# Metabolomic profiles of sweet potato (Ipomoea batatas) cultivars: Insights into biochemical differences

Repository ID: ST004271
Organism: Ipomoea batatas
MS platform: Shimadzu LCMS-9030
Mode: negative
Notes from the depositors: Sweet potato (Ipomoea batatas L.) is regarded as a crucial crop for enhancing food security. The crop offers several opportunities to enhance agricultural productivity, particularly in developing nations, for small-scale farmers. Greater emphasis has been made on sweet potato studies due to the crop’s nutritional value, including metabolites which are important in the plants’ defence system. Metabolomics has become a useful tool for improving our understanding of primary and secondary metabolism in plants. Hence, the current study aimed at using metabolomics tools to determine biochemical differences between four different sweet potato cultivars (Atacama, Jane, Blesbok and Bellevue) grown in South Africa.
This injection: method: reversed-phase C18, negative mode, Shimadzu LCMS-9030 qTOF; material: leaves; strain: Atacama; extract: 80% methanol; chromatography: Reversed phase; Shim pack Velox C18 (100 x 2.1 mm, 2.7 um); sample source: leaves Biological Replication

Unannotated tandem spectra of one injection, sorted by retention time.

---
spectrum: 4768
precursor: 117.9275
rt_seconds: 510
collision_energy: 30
mass_to_charge: [100.9257]
I: [100]

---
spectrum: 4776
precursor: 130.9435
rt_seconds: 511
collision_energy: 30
mass_to_charge: [100.9320]
I: [100]

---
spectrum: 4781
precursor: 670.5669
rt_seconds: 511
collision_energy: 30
mass_to_charge: [624.5569]
I: [100]

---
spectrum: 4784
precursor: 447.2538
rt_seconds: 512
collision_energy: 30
mass_to_charge: [279.2328]
I: [100]

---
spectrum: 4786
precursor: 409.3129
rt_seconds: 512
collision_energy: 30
mass_to_charge: [409.3122, 409.6283]
I: [100, 2]

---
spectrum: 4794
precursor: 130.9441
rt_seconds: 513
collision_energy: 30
mass_to_charge: [100.9327]
I: [100]

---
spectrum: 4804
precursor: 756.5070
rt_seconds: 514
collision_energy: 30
mass_to_charge: [130.9445]
I: [100]

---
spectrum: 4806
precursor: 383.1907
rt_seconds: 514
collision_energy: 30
mass_to_charge: [116.9281]
I: [100]

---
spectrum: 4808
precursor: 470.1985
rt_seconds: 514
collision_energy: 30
mass_to_charge: [381.2193]
I: [100]

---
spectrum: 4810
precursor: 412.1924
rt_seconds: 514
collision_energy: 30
mass_to_charge: [283.2681]
I: [100]

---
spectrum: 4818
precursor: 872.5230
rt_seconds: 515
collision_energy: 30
mass_to_charge: [100.9332, 130.9440]
I: [34, 100]

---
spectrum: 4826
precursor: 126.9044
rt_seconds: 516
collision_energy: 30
mass_to_charge: [126.9048]
I: [100]

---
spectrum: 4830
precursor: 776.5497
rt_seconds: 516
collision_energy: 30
mass_to_charge: [560.5092, 578.5185, 740.5720, 776.5475]
I: [12, 11, 100, 18]

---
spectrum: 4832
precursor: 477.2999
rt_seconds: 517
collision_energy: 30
mass_to_charge: [309.2799]
I: [100]

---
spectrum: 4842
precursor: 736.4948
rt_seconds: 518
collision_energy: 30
mass_to_charge: [277.2175, 279.2327, 281.2473, 736.4957]
I: [67, 100, 37, 59]

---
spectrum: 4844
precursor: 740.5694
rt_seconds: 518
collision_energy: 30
mass_to_charge: [248.4817, 740.5764]
I: [21, 100]

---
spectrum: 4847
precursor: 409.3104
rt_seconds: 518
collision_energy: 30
mass_to_charge: [335.2403, 409.3129]
I: [11, 100]

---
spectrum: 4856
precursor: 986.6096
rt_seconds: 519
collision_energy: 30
mass_to_charge: [160.5100, 281.2495]
I: [34, 100]

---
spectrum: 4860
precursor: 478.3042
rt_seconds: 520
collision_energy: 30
mass_to_charge: [309.2803, 310.2828]
I: [36, 100]

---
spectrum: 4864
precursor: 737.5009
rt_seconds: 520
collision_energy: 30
mass_to_charge: [277.2213, 279.2328, 280.2375, 478.8312, 737.4991]
I: [83, 100, 50, 17, 66]

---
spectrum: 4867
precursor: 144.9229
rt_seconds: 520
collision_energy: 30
mass_to_charge: [100.9336]
I: [100]

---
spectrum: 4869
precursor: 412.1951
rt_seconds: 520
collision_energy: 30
mass_to_charge: [283.2670]
I: [100]

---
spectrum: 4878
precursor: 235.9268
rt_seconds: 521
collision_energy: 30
mass_to_charge: [100.9335, 101.9410]
I: [85, 100]

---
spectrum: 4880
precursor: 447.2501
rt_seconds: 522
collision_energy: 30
mass_to_charge: [279.2341]
I: [100]

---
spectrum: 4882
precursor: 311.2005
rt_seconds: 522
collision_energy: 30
mass_to_charge: [149.0968, 183.0116]
I: [100, 29]

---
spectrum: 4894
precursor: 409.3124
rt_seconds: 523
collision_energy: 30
mass_to_charge: [409.3112]
I: [100]

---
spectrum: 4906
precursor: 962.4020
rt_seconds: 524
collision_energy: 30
mass_to_charge: [386.8398]
I: [100]

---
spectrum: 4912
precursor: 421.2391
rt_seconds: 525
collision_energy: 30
mass_to_charge: [185.0202]
I: [100]

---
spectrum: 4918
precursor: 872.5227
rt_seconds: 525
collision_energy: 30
mass_to_charge: [100.9328, 130.9435]
I: [48, 100]

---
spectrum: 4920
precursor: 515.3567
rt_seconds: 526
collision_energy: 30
mass_to_charge: [353.2490, 365.2505, 515.3527]
I: [14, 10, 100]

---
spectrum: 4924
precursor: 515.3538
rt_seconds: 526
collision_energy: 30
mass_to_charge: [179.0340, 353.2464, 365.2454, 515.3539]
I: [5, 17, 6, 100]

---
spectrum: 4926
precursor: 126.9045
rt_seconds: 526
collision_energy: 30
mass_to_charge: [126.9034]
I: [100]

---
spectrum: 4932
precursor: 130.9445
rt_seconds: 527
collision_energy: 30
mass_to_charge: [100.9340]
I: [100]

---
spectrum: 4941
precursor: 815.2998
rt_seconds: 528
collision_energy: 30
mass_to_charge: [225.0071, 559.2542, 815.3044]
I: [100, 56, 43]

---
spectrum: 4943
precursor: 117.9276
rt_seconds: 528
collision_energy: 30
mass_to_charge: [100.9241]
I: [100]

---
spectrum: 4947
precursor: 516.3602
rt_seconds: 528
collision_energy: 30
mass_to_charge: [516.3556]
I: [100]

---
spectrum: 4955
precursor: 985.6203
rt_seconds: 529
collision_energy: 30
mass_to_charge: [397.1354]
I: [100]

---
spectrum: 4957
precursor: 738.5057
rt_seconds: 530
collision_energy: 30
mass_to_charge: [279.2337, 738.5048]
I: [100, 74]

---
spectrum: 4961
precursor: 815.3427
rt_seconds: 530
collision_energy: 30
mass_to_charge: [225.0078]
I: [100]

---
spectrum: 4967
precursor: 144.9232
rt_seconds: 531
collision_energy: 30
mass_to_charge: [100.9327]
I: [100]

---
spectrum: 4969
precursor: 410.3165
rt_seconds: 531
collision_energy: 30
mass_to_charge: [410.3151]
I: [100]

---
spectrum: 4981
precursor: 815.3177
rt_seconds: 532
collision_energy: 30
mass_to_charge: [225.0085, 559.2601, 815.3182]
I: [72, 34, 100]

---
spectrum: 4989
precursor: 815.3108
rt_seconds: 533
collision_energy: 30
mass_to_charge: [225.0079, 559.2599]
I: [100, 64]

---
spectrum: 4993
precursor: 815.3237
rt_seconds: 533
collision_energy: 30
mass_to_charge: [225.0072, 559.2610, 815.3154]
I: [37, 30, 100]

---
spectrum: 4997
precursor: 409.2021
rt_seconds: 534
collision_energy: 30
mass_to_charge: [335.2383, 353.2460, 393.2793, 409.2076]
I: [100, 8, 10, 24]

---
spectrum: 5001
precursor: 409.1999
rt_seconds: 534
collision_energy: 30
mass_to_charge: [335.2386, 353.2500, 393.2781, 409.2005]
I: [100, 22, 14, 21]

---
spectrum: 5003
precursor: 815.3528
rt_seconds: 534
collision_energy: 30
mass_to_charge: [225.0069]
I: [100]

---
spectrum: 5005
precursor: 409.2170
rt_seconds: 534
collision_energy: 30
mass_to_charge: [335.2384, 353.2477, 393.2802]
I: [100, 9, 11]

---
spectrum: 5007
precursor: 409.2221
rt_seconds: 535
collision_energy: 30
mass_to_charge: [335.2386]
I: [100]

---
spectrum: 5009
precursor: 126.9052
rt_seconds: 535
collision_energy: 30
mass_to_charge: [126.9042]
I: [100]

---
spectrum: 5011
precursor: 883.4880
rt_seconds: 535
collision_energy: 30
mass_to_charge: [815.5024]
I: [100]

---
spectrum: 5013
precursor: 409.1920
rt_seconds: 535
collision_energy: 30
mass_to_charge: [335.2390, 353.2486, 393.2803]
I: [100, 6, 9]

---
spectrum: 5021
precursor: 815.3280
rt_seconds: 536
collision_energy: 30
mass_to_charge: [225.0084, 559.2606]
I: [72, 100]

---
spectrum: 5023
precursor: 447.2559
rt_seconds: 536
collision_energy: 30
mass_to_charge: [279.2339]
I: [100]

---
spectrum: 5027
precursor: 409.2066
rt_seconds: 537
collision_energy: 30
mass_to_charge: [335.2383, 353.2475, 393.2767]
I: [100, 16, 10]

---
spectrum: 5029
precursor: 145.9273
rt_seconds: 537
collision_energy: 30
mass_to_charge: [100.9257]
I: [100]

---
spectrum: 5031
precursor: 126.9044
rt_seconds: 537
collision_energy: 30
mass_to_charge: [112.8672, 126.9044]
I: [25, 100]

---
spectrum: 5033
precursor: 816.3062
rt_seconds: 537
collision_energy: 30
mass_to_charge: [225.0088, 487.9153, 560.2730]
I: [100, 52, 57]

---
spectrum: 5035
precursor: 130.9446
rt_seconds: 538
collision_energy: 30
mass_to_charge: [100.9330]
I: [100]

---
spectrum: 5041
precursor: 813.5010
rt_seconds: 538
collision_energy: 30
mass_to_charge: [695.6674, 813.4984]
I: [66, 100]

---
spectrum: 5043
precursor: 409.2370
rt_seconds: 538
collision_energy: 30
mass_to_charge: [335.2391, 351.2358, 353.2490, 393.2838, 409.2410]
I: [100, 13, 20, 18, 26]

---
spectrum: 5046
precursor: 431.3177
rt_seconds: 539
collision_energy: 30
mass_to_charge: [117.0343, 431.3176]
I: [100, 61]

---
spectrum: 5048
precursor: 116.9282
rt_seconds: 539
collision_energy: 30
mass_to_charge: [100.9261]
I: [100]

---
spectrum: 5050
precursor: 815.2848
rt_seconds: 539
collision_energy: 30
mass_to_charge: [225.0071, 815.2776]
I: [62, 100]

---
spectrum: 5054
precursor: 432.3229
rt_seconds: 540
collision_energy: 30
mass_to_charge: [117.0340, 118.0396, 135.0442, 432.3211]
I: [100, 38, 52, 96]

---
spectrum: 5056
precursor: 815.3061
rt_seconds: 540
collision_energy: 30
mass_to_charge: [225.0074, 559.2618, 815.3073]
I: [25, 30, 100]

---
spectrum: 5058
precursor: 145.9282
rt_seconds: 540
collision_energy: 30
mass_to_charge: [100.9240]
I: [100]

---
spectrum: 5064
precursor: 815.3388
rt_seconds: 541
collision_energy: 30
mass_to_charge: [225.0079, 559.2595]
I: [100, 82]

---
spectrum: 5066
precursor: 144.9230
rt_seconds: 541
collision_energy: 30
mass_to_charge: [100.9339]
I: [100]

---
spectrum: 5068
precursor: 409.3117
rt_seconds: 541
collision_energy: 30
mass_to_charge: [335.2377, 409.3120]
I: [6, 100]

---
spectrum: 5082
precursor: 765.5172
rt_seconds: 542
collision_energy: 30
mass_to_charge: [765.5174]
I: [100]

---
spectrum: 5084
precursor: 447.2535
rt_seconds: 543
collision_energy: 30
mass_to_charge: [279.2333]
I: [100]

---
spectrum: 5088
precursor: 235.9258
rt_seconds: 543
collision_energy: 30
mass_to_charge: [102.9490]
I: [100]

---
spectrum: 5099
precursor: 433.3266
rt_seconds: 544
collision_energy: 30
mass_to_charge: [117.0355, 152.9969, 433.3224]
I: [41, 28, 100]
